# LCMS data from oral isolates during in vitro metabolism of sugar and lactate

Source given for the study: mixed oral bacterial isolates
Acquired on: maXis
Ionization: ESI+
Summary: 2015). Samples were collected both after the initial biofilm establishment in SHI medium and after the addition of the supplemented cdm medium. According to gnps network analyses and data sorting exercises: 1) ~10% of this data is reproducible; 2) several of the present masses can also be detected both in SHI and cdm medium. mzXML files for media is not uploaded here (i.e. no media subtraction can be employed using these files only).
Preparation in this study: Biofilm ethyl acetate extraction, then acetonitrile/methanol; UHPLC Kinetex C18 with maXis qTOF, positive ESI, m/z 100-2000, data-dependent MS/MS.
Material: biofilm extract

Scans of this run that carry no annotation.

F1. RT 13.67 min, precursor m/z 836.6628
- 836.657(100)
- 184.073(28)
- 150.127(24)
- 652.597(24)
- 441.297(16)
- 653.612(14)
- 834.612(12)
- 419.329(12)
- 775.551(12)
- 421.329(11)
- 494.568(10)
- 654.618(10)
- 421.260(9)
- 834.573(9)
- 415.182(8)
- 173.066(8)
- 778.586(8)
- 185.075(7)
- 583.468(7)
- 832.692(7)
- 390.383(7)
- 835.022(7)
- 116.053(7)
- 496.321(7)
- 598.836(7)
- 717.499(7)
- 421.231(7)
- 463.239(7)
- 309.272(6)
- 767.609(6)
- 833.582(6)
- 135.101(6)
- 518.424(6)
- 630.235(6)
- 767.520(6)
- 226.949(6)

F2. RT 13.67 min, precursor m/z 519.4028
- 519.399(100)
- 517.456(24)
- 479.346(23)
- 477.335(20)
- 516.456(17)
- 517.378(15)
- 480.352(14)
- 332.144(9)
- 459.390(9)
- 481.360(9)
- 475.347(8)
- 150.127(8)
- 516.247(8)
- 113.096(8)
- 148.104(8)
- 270.308(7)
- 236.237(7)
- 278.186(7)
- 478.330(7)
- 430.356(7)
- 196.110(7)
- 449.370(7)
- 478.448(7)
- 195.094(6)
- 499.367(6)
- 298.353(6)
- 461.340(6)
- 516.116(6)
- 516.351(6)
- 174.122(6)
- 236.065(6)
- 310.308(6)
- 360.303(6)
- 377.205(6)
- 425.342(6)
- 514.950(6)

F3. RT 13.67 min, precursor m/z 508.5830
- 441.295(100)
- 508.581(40)
- 442.298(25)
- 506.468(16)
- 465.365(12)
- 464.355(9)
- 466.379(6)
- 256.305(6)
- 505.446(6)
- 506.392(6)
- 505.391(5)
- 443.306(5)
- 263.282(4)
- 463.360(4)
- 235.103(4)
- 467.336(4)
- 150.128(4)
- 283.258(4)
- 444.311(4)
- 155.070(4)
- 489.336(4)
- 482.339(3)
- 441.365(3)
- 172.120(3)
- 435.341(3)
- 469.318(3)
- 468.238(3)
- 471.098(3)
- 169.987(3)
- 400.295(3)
- 505.335(3)
- 312.325(3)
- 396.363(3)
- 459.307(3)
- 217.188(3)
- 254.281(3)

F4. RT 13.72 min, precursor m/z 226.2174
- 226.215(100)
- 191.175(11)
- 184.220(11)
- 183.066(10)
- 114.964(9)
- 171.089(9)
- 142.154(8)
- 210.112(8)
- 144.087(8)
- 123.112(7)
- 224.201(6)
- 184.069(6)
- 199.132(6)
- 114.125(5)
- 212.124(5)

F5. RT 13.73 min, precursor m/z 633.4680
- 633.468(100)
- 631.462(76)
- 631.528(69)
- 172.115(42)
- 150.126(31)
- 426.077(24)
- 630.444(23)
- 562.507(23)
- 264.267(23)
- 345.206(22)
- 631.581(22)
- 427.081(21)
- 425.086(20)
- 226.951(20)
- 513.426(19)
- 514.424(18)
- 630.515(17)
- 630.306(16)
- 273.213(15)
- 156.139(14)
- 139.112(14)
- 116.051(14)
- 174.115(13)
- 213.105(13)
- 343.187(13)
- 542.353(13)
- 571.127(13)
- 591.435(13)
- 140.106(13)
- 173.123(13)
- 214.143(12)
- 442.292(12)
- 587.479(12)
- 327.226(12)
- 389.200(12)
- 462.216(12)

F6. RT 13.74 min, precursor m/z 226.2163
- 226.215(100)
- 166.161(18)
- 112.125(14)
- 111.116(13)
- 185.103(13)
- 144.082(12)
- 143.059(11)
- 182.972(11)
- 142.160(10)
- 167.184(10)
- 184.096(10)
- 139.984(9)
- 128.142(9)
- 184.201(6)
- 224.192(6)

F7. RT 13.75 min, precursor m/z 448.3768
- 448.378(100)
- 167.994(20)
- 446.362(19)
- 404.248(16)
- 405.314(13)
- 407.290(13)
- 423.043(12)
- 172.117(12)
- 254.280(11)
- 261.129(11)
- 431.340(11)
- 445.957(11)
- 116.109(10)
- 263.175(10)
- 433.243(10)
- 445.336(10)
- 130.153(10)
- 446.285(10)
- 431.472(10)
- 206.083(10)
- 374.185(10)
- 430.320(9)
- 422.331(9)
- 435.222(8)
- 446.546(8)
- 424.326(8)
- 250.161(8)
- 406.174(8)
- 432.229(8)
- 419.327(8)
- 445.461(8)
- 116.055(7)
- 408.343(7)
- 320.139(7)
- 282.279(7)
- 202.998(6)

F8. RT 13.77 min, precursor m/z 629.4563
- 560.498(100)
- 629.451(42)
- 150.128(36)
- 561.505(26)
- 627.437(25)
- 562.511(12)
- 172.116(11)
- 627.556(10)
- 116.050(10)
- 427.077(8)
- 345.224(7)
- 626.567(7)
- 173.113(7)
- 343.183(7)
- 573.451(6)
- 585.456(6)
- 581.552(5)
- 393.267(5)
- 515.407(5)
- 340.187(5)
- 611.420(5)
- 357.201(5)
- 627.192(5)
- 135.106(5)
- 156.135(5)
- 341.214(5)
- 626.667(5)
- 167.995(4)
- 337.284(4)
- 438.291(4)
- 325.216(4)
- 456.216(4)
- 323.194(4)
- 531.319(4)
- 161.093(4)
- 181.146(4)

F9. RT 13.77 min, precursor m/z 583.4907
- 583.492(100)
- 150.129(18)
- 520.510(15)
- 580.579(14)
- 300.295(13)
- 282.273(12)
- 540.422(12)
- 252.268(12)
- 264.269(12)
- 541.446(9)
- 581.573(8)
- 254.242(8)
- 500.947(8)
- 581.450(8)
- 286.237(7)
- 581.411(7)
- 581.698(7)
- 173.126(7)
- 352.844(7)
- 538.530(7)
- 151.126(7)
- 262.150(7)
- 514.305(7)
- 226.950(6)
- 301.176(6)
- 283.252(6)
- 297.192(6)
- 367.082(6)
- 289.194(6)
- 227.107(6)
- 273.259(6)
- 327.128(6)
- 343.217(6)
- 519.408(6)
- 136.114(6)
- 223.142(6)

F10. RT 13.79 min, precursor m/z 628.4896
- 560.501(100)
- 561.505(36)
- 173.078(30)
- 625.430(23)
- 150.128(19)
- 172.118(13)
- 199.180(11)
- 477.410(10)
- 477.404(9)
- 612.442(8)
- 626.487(8)
- 357.203(8)
- 493.385(8)
- 626.432(7)
- 625.559(7)
- 562.510(7)
- 626.091(7)
- 116.053(7)
- 345.205(6)
- 359.214(6)
- 626.534(6)
- 174.078(6)
- 560.287(6)
- 306.221(5)
- 370.908(5)
- 609.449(5)
- 246.186(5)
- 151.127(5)
- 193.162(5)
- 292.129(5)
- 189.136(5)
- 260.246(5)
- 327.261(5)
- 388.212(5)
- 341.217(5)
- 175.085(5)

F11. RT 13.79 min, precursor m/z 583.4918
- 583.490(100)
- 150.127(21)
- 151.131(15)
- 520.504(12)
- 581.401(11)
- 581.489(9)
- 130.159(9)
- 541.450(9)
- 580.585(8)
- 264.269(8)
- 581.367(8)
- 282.264(8)
- 581.419(7)
- 540.431(7)
- 379.385(7)
- 157.079(7)
- 253.262(6)
- 265.270(6)
- 185.132(6)
- 528.396(6)
- 107.081(6)
- 134.997(5)
- 403.311(5)
- 189.145(5)
- 362.338(5)
- 539.451(5)
- 525.376(5)
- 131.161(5)
- 213.113(5)
- 282.291(5)
- 432.337(5)
- 544.450(5)
- 554.363(5)
- 338.334(5)
- 516.225(5)
- 543.352(5)

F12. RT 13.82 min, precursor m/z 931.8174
- 477.403(100)
- 478.404(40)
- 493.377(40)
- 494.565(22)
- 929.706(17)
- 463.361(16)
- 494.382(12)
- 928.633(12)
- 150.126(10)
- 928.760(10)
- 495.369(9)
- 459.314(9)
- 495.571(8)
- 590.417(8)
- 465.367(7)
- 221.161(7)
- 645.359(7)
- 217.107(7)
- 931.828(7)
- 479.400(7)
- 199.179(6)
- 495.435(6)
- 395.352(6)
- 447.931(6)
- 462.356(6)
- 463.415(6)
- 480.423(6)
- 358.108(6)
- 776.590(6)
- 825.796(6)
- 401.100(6)
- 496.574(6)
- 123.040(6)
- 212.107(6)
- 490.367(6)
- 183.093(5)

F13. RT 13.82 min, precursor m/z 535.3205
- 264.268(100)
- 520.506(64)
- 282.278(34)
- 533.320(25)
- 533.469(19)
- 533.384(17)
- 535.316(16)
- 252.269(15)
- 532.479(13)
- 502.502(10)
- 150.128(10)
- 346.201(9)
- 247.239(7)
- 497.397(7)
- 493.366(7)
- 151.131(6)
- 490.494(5)
- 265.273(5)
- 109.103(5)
- 496.352(5)
- 264.307(4)
- 237.247(4)
- 345.199(4)
- 532.386(4)
- 283.282(4)
- 493.333(4)
- 533.552(4)
- 521.514(4)
- 297.305(4)
- 532.544(4)
- 253.272(4)
- 205.202(4)
- 347.210(4)
- 274.125(4)
- 275.184(4)
- 280.262(4)

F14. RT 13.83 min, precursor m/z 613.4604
- 613.452(100)
- 150.129(80)
- 611.447(77)
- 173.078(50)
- 611.526(18)
- 611.301(17)
- 611.575(17)
- 151.129(16)
- 611.631(15)
- 149.121(12)
- 147.120(12)
- 610.543(12)
- 557.126(12)
- 610.430(12)
- 584.562(11)
- 310.310(11)
- 311.313(10)
- 572.405(10)
- 239.176(10)
- 439.116(10)
- 557.168(10)
- 610.502(10)
- 137.116(10)
- 276.222(10)
- 283.205(10)
- 407.354(10)
- 505.358(10)
- 574.466(10)
- 212.115(9)
- 237.983(9)
- 204.171(9)
- 217.106(9)
- 238.976(9)
- 575.430(9)
- 611.907(9)
- 586.698(9)

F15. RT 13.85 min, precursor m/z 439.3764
- 439.375(100)
- 437.232(3)
- 419.269(2)
- 418.255(2)
- 421.343(2)
- 437.362(2)
- 423.361(2)
- 235.091(1)
- 159.005(1)
- 396.979(1)
- 436.362(1)
- 329.172(1)
- 436.309(1)
- 125.135(1)
- 413.288(1)
- 309.195(1)
- 219.208(1)
- 229.196(1)
- 282.278(1)
- 369.266(1)
- 401.319(1)
- 283.274(1)
- 294.232(1)
- 434.254(1)
- 167.083(1)
- 423.313(1)
- 179.201(1)
- 420.391(1)
- 155.085(1)
- 168.992(1)
- 434.147(1)
- 167.987(1)
- 420.333(1)
- 358.273(1)

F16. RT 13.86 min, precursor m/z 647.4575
- 647.461(100)
- 644.594(68)
- 150.127(65)
- 645.451(59)
- 644.492(47)
- 645.603(40)
- 173.075(33)
- 359.218(28)
- 345.202(25)
- 360.220(17)
- 357.203(15)
- 627.437(14)
- 361.224(13)
- 343.224(13)
- 609.435(12)
- 645.870(12)
- 412.261(11)
- 151.132(11)
- 644.440(11)
- 645.368(11)
- 585.422(11)
- 172.111(10)
- 320.022(10)
- 326.210(10)
- 341.173(10)
- 267.204(10)
- 362.241(10)
- 369.886(10)
- 341.202(10)
- 340.191(10)
- 605.463(10)
- 605.571(10)
- 282.284(9)
- 325.218(9)
- 560.506(9)
- 136.105(9)

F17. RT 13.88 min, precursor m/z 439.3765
- 439.375(100)
- 437.363(6)
- 437.347(5)
- 437.231(4)
- 255.194(4)
- 419.037(3)
- 334.283(3)
- 131.089(3)
- 401.024(3)
- 202.182(3)
- 116.055(3)
- 216.928(2)
- 191.186(2)
- 406.214(2)
- 379.303(2)
- 111.067(2)
- 254.200(2)
- 269.189(2)
- 381.329(2)
- 173.023(2)
- 377.321(2)
- 184.172(2)
- 283.278(2)
- 403.339(2)
- 408.761(2)
- 254.121(2)
- 308.206(2)
- 246.136(2)
- 258.201(2)
- 371.219(2)
- 405.352(2)
- 424.403(2)
- 371.157(2)
- 421.338(2)
- 436.314(2)

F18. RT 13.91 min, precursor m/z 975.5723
- 499.276(100)
- 500.279(35)
- 226.948(12)
- 150.127(12)
- 501.275(8)
- 973.641(8)
- 614.053(8)
- 972.777(7)
- 407.053(7)
- 807.273(7)
- 503.279(7)
- 652.589(7)
- 717.441(7)
- 146.980(7)
- 189.972(7)
- 268.018(7)
- 383.271(7)
- 461.321(6)
- 513.321(6)
- 804.464(6)
- 471.102(6)
- 973.820(6)
- 537.388(6)
- 972.632(6)
- 242.927(6)
- 709.308(6)
- 311.309(6)
- 842.672(6)
- 310.295(6)
- 543.479(6)
- 305.240(6)
- 853.643(6)
- 495.395(5)
- 520.429(5)
- 465.361(5)
- 885.669(5)

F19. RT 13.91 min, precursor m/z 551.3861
- 549.421(100)
- 551.384(88)
- 549.523(37)
- 511.390(37)
- 166.007(28)
- 548.513(24)
- 136.111(22)
- 509.381(22)
- 512.251(21)
- 243.206(21)
- 504.436(21)
- 510.251(20)
- 506.616(20)
- 548.390(19)
- 511.244(18)
- 244.070(16)
- 414.320(16)
- 318.010(15)
- 358.356(15)
- 512.293(15)
- 330.285(15)
- 235.112(15)
- 506.504(15)
- 236.038(14)
- 152.137(14)
- 264.062(14)
- 299.361(14)
- 419.330(14)
- 527.362(14)
- 512.402(14)
- 524.382(14)
- 177.171(14)
- 362.236(13)
- 482.995(13)
- 463.355(13)
- 480.339(13)

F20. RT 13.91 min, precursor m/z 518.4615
- 518.463(100)
- 477.337(55)
- 283.267(40)
- 516.458(36)
- 477.401(34)
- 479.341(34)
- 476.395(30)
- 478.339(30)
- 349.142(26)
- 475.398(22)
- 516.398(21)
- 516.385(21)
- 348.146(21)
- 476.300(21)
- 257.265(17)
- 349.297(16)
- 174.108(15)
- 194.012(15)
- 255.204(15)
- 480.354(14)
- 516.134(14)
- 93.068(14)
- 479.264(14)
- 115.084(14)
- 134.097(14)
- 317.903(14)
- 150.125(13)
- 417.328(13)
- 474.985(13)
- 459.319(13)
- 204.083(13)
- 421.325(13)
- 116.049(12)
- 486.413(12)
- 167.987(12)
- 419.289(12)

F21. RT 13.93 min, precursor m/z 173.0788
- 173.078(100)
- 159.090(16)
- 134.099(12)
- 120.080(10)
- 160.104(9)
- 146.081(8)
- 135.101(7)

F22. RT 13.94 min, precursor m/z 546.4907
- 546.493(100)
- 150.126(86)
- 544.485(78)
- 479.342(22)
- 503.336(20)
- 500.395(19)
- 543.465(18)
- 508.532(18)
- 136.110(17)
- 261.103(16)
- 151.131(16)
- 509.364(16)
- 506.351(15)
- 123.117(15)
- 214.126(15)
- 531.410(15)
- 291.109(14)
- 543.563(14)
- 243.946(13)
- 506.387(13)
- 523.366(13)
- 164.145(13)
- 379.245(13)
- 543.412(13)
- 116.047(13)
- 163.053(13)
- 196.113(13)
- 506.275(13)
- 523.398(13)
- 256.264(12)
- 302.232(12)
- 415.265(12)
- 231.194(12)
- 509.235(12)
- 544.390(12)
- 130.162(12)

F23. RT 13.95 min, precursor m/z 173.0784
- 173.078(100)
- 145.075(16)
- 135.102(16)
- 160.093(11)
- 156.065(10)
- 146.084(9)
- 134.094(8)
- 132.083(6)

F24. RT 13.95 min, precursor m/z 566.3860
- 566.383(100)
- 150.127(28)
- 564.448(22)
- 564.544(20)
- 527.430(14)
- 158.964(12)
- 525.409(10)
- 362.927(10)
- 430.905(9)
- 270.110(9)
- 226.942(9)
- 461.356(9)
- 265.278(8)
- 563.526(8)
- 328.342(8)
- 271.111(8)
- 133.172(8)
- 528.427(7)
- 282.280(7)
- 564.603(7)
- 215.175(7)
- 520.583(7)
- 151.127(7)
- 563.424(7)
- 397.327(7)
- 497.370(7)
- 523.390(7)
- 245.197(7)
- 262.262(7)
- 116.055(7)
- 234.045(7)
- 554.390(7)
- 322.250(6)
- 462.387(6)
- 479.397(6)
- 249.208(6)

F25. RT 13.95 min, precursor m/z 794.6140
- 794.610(100)
- 150.125(22)
- 217.103(9)
- 255.124(8)
- 226.955(7)
- 320.880(7)
- 325.210(7)
- 483.170(7)
- 129.989(7)
- 287.234(6)
- 792.571(6)
- 757.485(6)
- 750.590(6)
- 157.101(6)
- 358.179(6)
- 184.073(6)
- 283.161(6)
- 540.236(6)
- 576.370(6)
- 153.071(6)
- 652.888(6)
- 156.137(5)
- 172.124(5)
- 257.163(5)
- 791.579(5)
- 384.128(5)
- 524.838(5)
- 555.351(5)
- 658.387(5)
- 756.954(5)
- 293.137(5)
- 784.211(5)
- 185.077(5)
- 339.194(5)
- 667.359(5)
- 752.420(5)

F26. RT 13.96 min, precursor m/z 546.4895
- 546.489(100)
- 150.126(69)
- 544.486(57)
- 543.253(26)
- 136.113(18)
- 543.473(17)
- 544.258(16)
- 544.421(13)
- 216.933(12)
- 130.030(11)
- 416.332(11)
- 135.106(10)
- 116.055(10)
- 156.134(9)
- 277.125(9)
- 297.226(9)
- 302.008(9)
- 477.256(9)
- 326.178(9)
- 505.445(9)
- 134.101(9)
- 383.290(9)
- 513.402(9)
- 263.069(9)
- 378.153(9)
- 229.196(8)
- 488.332(8)
- 264.274(8)
- 268.298(8)
- 330.241(8)
- 503.425(8)
- 543.818(8)
- 487.396(8)
- 508.413(8)
- 544.816(8)
- 159.116(8)

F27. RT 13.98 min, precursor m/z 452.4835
- 452.481(100)
- 450.372(20)
- 256.267(16)
- 228.232(16)
- 414.271(13)
- 450.396(12)
- 449.378(11)
- 210.125(8)
- 450.290(8)
- 230.191(7)
- 135.006(7)
- 450.329(7)
- 322.257(7)
- 238.249(7)
- 449.330(6)
- 409.350(6)
- 188.152(6)
- 390.339(6)
- 97.102(6)
- 111.086(6)
- 325.319(6)
- 368.230(6)
- 103.095(6)
- 318.847(6)
- 230.071(5)
- 242.152(5)
- 236.059(5)
- 315.000(5)
- 219.214(5)
- 229.234(5)
- 284.301(5)
- 312.332(5)
- 318.009(5)
- 257.259(5)

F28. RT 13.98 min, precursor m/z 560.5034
- 560.500(100)
- 558.500(40)
- 150.127(38)
- 521.408(19)
- 523.404(17)
- 519.372(17)
- 557.480(17)
- 519.451(15)
- 518.428(15)
- 558.553(15)
- 259.235(14)
- 289.150(14)
- 517.278(13)
- 557.403(13)
- 173.133(13)
- 151.132(12)
- 125.132(12)
- 285.228(12)
- 517.429(12)
- 129.070(11)
- 282.269(11)
- 151.076(11)
- 269.221(11)
- 134.097(10)
- 217.203(10)
- 558.390(10)
- 135.006(10)
- 314.304(10)
- 320.324(10)
- 531.336(10)
- 135.106(10)
- 188.152(10)
- 122.092(9)
- 136.104(9)
- 169.002(9)
- 492.890(9)

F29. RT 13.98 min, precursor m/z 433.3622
- 433.363(100)
- 431.337(25)
- 226.949(23)
- 167.994(11)
- 229.085(10)
- 431.246(9)
- 158.964(9)
- 166.171(8)
- 168.987(8)
- 207.222(8)
- 238.091(8)
- 245.215(8)
- 169.988(8)
- 232.119(7)
- 228.967(7)
- 251.144(7)
- 390.249(7)
- 264.174(7)
- 213.136(7)
- 393.331(7)
- 253.170(7)
- 430.488(7)
- 238.060(6)
- 393.949(6)
- 430.406(6)
- 394.131(6)
- 431.388(6)
- 234.838(6)
- 407.338(6)
- 416.324(6)
- 361.191(5)
- 268.216(5)
- 373.346(5)
- 391.295(5)
- 416.291(5)

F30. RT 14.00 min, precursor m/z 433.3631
- 433.363(100)
- 167.991(58)
- 226.950(34)
- 431.329(29)
- 169.994(21)
- 172.115(20)
- 430.333(18)
- 180.108(14)
- 386.289(13)
- 222.128(12)
- 364.923(12)
- 373.348(11)
- 168.997(11)
- 265.956(11)
- 390.359(11)
- 431.285(11)
- 414.304(11)
- 165.166(10)
- 240.100(10)
- 213.058(10)
- 214.158(10)
- 299.268(10)
- 376.290(9)
- 197.971(9)
- 237.164(9)
- 293.174(9)
- 183.114(8)
- 303.199(8)
- 388.851(8)
- 191.980(8)
- 275.069(8)
- 393.313(8)
- 404.283(7)
- 431.451(7)
- 163.046(7)

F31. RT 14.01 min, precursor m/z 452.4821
- 452.481(100)
- 450.407(38)
- 450.335(29)
- 256.261(16)
- 228.233(16)
- 449.374(15)
- 449.427(15)
- 355.270(11)
- 372.977(10)
- 408.946(10)
- 450.491(10)
- 433.413(10)
- 234.128(9)
- 411.264(9)
- 242.255(9)
- 190.093(9)
- 285.020(9)
- 153.020(8)
- 154.008(8)
- 298.026(8)
- 230.062(8)
- 152.018(8)
- 298.198(8)
- 407.346(8)
- 116.057(7)
- 236.087(7)
- 364.299(7)
- 165.162(7)
- 265.252(7)
- 371.284(7)
- 413.341(7)
- 292.262(7)
- 419.351(7)
- 216.925(7)
- 395.152(7)
- 413.268(7)

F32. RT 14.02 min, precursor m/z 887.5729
- 887.569(100)
- 631.326(39)
- 659.360(9)
- 529.092(9)
- 885.704(9)
- 226.951(8)
- 632.328(8)
- 527.092(8)
- 823.637(8)
- 822.646(7)
- 366.103(6)
- 542.312(6)
- 884.687(6)
- 885.990(6)
- 257.144(6)
- 309.189(6)
- 660.367(6)
- 885.586(5)
- 467.542(5)
- 469.271(5)
- 478.897(5)
- 265.968(5)
- 423.155(5)
- 557.371(5)
- 565.330(5)
- 827.633(5)
- 883.689(5)
- 156.138(4)
- 448.411(4)
- 461.349(4)
- 527.262(4)
- 212.240(4)
- 477.078(4)
- 172.116(4)
- 150.130(4)
- 425.191(4)

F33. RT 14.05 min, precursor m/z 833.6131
- 150.127(100)
- 833.612(94)
- 831.629(41)
- 794.456(29)
- 184.075(24)
- 830.563(24)
- 217.103(19)
- 796.461(18)
- 771.636(16)
- 172.115(14)
- 829.689(14)
- 773.557(14)
- 830.601(14)
- 611.448(13)
- 650.354(13)
- 776.568(13)
- 795.461(12)
- 395.265(11)
- 152.136(11)
- 829.536(11)
- 279.273(10)
- 829.856(10)
- 226.948(10)
- 130.158(10)
- 359.979(10)
- 249.105(10)
- 421.910(10)
- 156.139(9)
- 767.587(9)
- 173.077(9)
- 404.163(9)
- 561.475(9)
- 770.662(9)
- 312.994(9)
- 423.277(9)
- 475.085(9)

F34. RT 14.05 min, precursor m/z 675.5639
- 675.563(100)
- 150.128(79)
- 394.292(23)
- 631.469(21)
- 172.114(20)
- 673.527(20)
- 121.103(19)
- 136.112(19)
- 217.108(18)
- 151.130(17)
- 672.633(17)
- 673.629(13)
- 135.104(12)
- 357.205(12)
- 672.496(11)
- 609.427(11)
- 467.335(11)
- 632.597(10)
- 673.438(10)
- 253.113(10)
- 277.208(10)
- 610.415(10)
- 189.172(10)
- 122.092(9)
- 173.126(9)
- 216.146(9)
- 489.279(9)
- 309.203(9)
- 320.339(9)
- 202.066(9)
- 633.403(9)
- 116.051(9)
- 361.279(9)
- 581.605(9)

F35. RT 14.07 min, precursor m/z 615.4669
- 615.467(100)
- 150.127(93)
- 613.458(85)
- 282.279(44)
- 612.439(22)
- 151.130(21)
- 567.437(17)
- 511.375(16)
- 613.531(16)
- 173.077(14)
- 323.255(13)
- 585.448(12)
- 283.281(12)
- 613.330(12)
- 586.452(12)
- 570.461(12)
- 135.102(11)
- 312.321(11)
- 513.394(11)
- 568.441(10)
- 503.326(10)
- 547.437(9)
- 612.549(9)
- 571.443(9)
- 612.656(9)
- 573.492(9)
- 309.185(8)
- 245.153(8)
- 576.430(8)
- 183.074(8)
- 312.293(8)
- 344.187(8)
- 253.139(8)
- 192.965(7)
- 512.376(7)
- 599.479(7)

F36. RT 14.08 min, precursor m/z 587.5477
- 150.128(100)
- 587.546(75)
- 585.467(31)
- 584.513(16)
- 485.359(14)
- 423.357(13)
- 548.400(11)
- 237.016(10)
- 151.127(10)
- 584.418(10)
- 157.096(9)
- 511.365(9)
- 543.448(8)
- 567.438(8)
- 585.385(8)
- 543.354(7)
- 476.257(7)
- 585.257(7)
- 136.108(6)
- 584.555(6)
- 135.002(6)
- 547.477(6)
- 249.149(6)
- 389.256(6)
- 459.326(6)
- 585.294(6)
- 116.053(5)
- 134.093(5)
- 152.135(5)
- 162.135(5)
- 282.178(5)
- 545.463(5)
- 581.831(5)
- 318.209(5)
- 407.270(5)
- 585.564(5)

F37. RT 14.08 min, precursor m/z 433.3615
- 167.994(100)
- 226.950(27)
- 433.359(24)
- 430.333(11)
- 431.328(10)
- 122.026(8)
- 430.369(8)
- 169.989(8)
- 191.082(7)
- 135.013(7)
- 317.226(7)
- 137.022(7)
- 149.140(7)
- 168.996(7)
- 120.095(7)
- 344.952(7)
- 235.149(6)
- 267.266(6)
- 132.988(6)
- 158.961(6)
- 177.044(6)
- 262.176(6)
- 351.257(6)
- 219.114(6)
- 150.130(5)
- 211.154(5)
- 365.128(5)
- 173.120(5)
- 280.265(5)
- 357.348(5)
- 388.286(5)
- 409.091(5)
- 110.028(5)
- 320.863(5)
- 354.030(5)
- 431.439(5)

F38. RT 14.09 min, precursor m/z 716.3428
- 716.341(100)
- 150.128(80)
- 356.112(42)
- 212.104(24)
- 151.129(23)
- 156.138(22)
- 324.139(19)
- 714.688(13)
- 136.111(13)
- 172.111(12)
- 713.680(12)
- 713.545(12)
- 165.145(11)
- 477.337(11)
- 618.336(10)
- 712.671(10)
- 255.233(10)
- 213.123(10)
- 569.444(10)
- 212.202(9)
- 714.588(9)
- 287.029(9)
- 714.488(9)
- 358.107(9)
- 371.341(9)
- 230.113(9)
- 343.342(9)
- 318.187(9)
- 334.268(9)
- 511.251(9)
- 326.059(9)
- 346.176(9)
- 577.554(9)
- 148.031(8)

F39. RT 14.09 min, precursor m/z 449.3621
- 449.363(100)
- 407.328(17)
- 224.144(15)
- 447.278(14)
- 446.379(12)
- 282.276(11)
- 226.953(11)
- 447.358(11)
- 134.999(10)
- 196.116(10)
- 402.944(9)
- 313.004(9)
- 381.061(9)
- 408.327(9)
- 178.086(8)
- 337.193(8)
- 282.209(8)
- 423.195(8)
- 121.100(8)
- 269.127(8)
- 266.193(7)
- 194.003(7)
- 281.219(7)
- 389.298(7)
- 146.067(7)
- 409.325(7)
- 428.319(7)
- 381.286(7)
- 447.467(7)
- 172.114(7)
- 177.041(7)
- 225.156(7)
- 404.143(7)
- 430.356(6)
- 155.117(6)
- 243.947(6)

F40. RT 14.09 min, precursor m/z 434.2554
- 434.250(100)
- 167.993(53)
- 169.987(18)
- 150.125(17)
- 432.338(12)
- 432.356(11)
- 431.377(10)
- 239.170(8)
- 385.198(8)
- 386.352(8)
- 213.163(8)
- 360.235(8)
- 123.115(8)
- 361.263(8)
- 175.111(7)
- 227.077(7)
- 227.950(7)
- 168.992(7)
- 267.197(7)
- 407.334(6)
- 431.257(6)
- 134.097(6)
- 226.945(6)
- 268.194(6)
- 363.931(6)
- 58.916(6)
- 228.955(6)
- 432.121(6)
- 257.227(6)
- 172.108(5)
- 227.140(5)
- 177.055(5)
- 359.167(5)
- 158.961(5)
- 235.067(5)
- 338.180(5)
